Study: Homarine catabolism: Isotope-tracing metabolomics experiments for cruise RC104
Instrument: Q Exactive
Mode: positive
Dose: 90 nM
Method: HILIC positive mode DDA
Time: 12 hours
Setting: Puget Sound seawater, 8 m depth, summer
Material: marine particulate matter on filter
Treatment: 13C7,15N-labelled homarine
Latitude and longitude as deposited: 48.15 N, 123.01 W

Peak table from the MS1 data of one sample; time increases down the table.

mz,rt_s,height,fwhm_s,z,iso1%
287.2325,144,3.5e4,6,-,-
354.1754,144,3.4e4,6,-,-
410.2016,144,3.4e4,6,-,-
371.2650,144,3.2e4,6,-,-
278.0083,144,3.2e4,5,-,-
166.0862,144,3.2e4,5,-,-
196.1542,144,3.2e4,8,-,-
97.0652,144,3.1e4,54,-,-
126.0550,144,3.1e4,22,-,-
83.0497,144,2.8e4,5,-,-
277.1279,144,2.7e4,3,-,-
187.0963,144,2.7e4,5,-,-
185.0807,144,2.6e4,5,-,-
105.0701,144,2.6e4,6,-,-
218.1386,144,2.5e4,6,-,-
326.1804,144,2.5e4,12,-,-
186.1123,144,2.4e4,13,-,-
109.0650,144,2.4e4,56,-,-
316.2114,144,2.4e4,9,-,-
139.0752,144,2.3e4,10,-,-
274.1645,144,2.3e4,6,-,-
428.2639,144,2.3e4,5,-,-
344.2540,144,2.2e4,6,-,-
127.0754,144,2.2e4,6,-,-
181.0857,144,2.1e4,10,-,-
306.1542,144,2.1e4,15,-,-
171.0650,144,2.1e4,10,-,-
148.0967,144,2.0e4,12,-,-
438.2329,144,2.0e4,5,-,-
182.1175,144,2.0e4,10,-,-
247.1173,144,2.0e4,9,-,-
272.1965,144,2.0e4,5,-,-
211.1075,144,2.0e4,8,-,-
243.0862,144,1.9e4,9,-,-
152.0704,144,1.9e4,12,-,-
366.2269,144,1.9e4,6,-,-
213.1120,144,1.9e4,6,-,-
214.1435,144,1.9e4,6,-,-
165.0909,144,1.9e4,8,-,-
145.0970,144,1.8e4,13,-,-
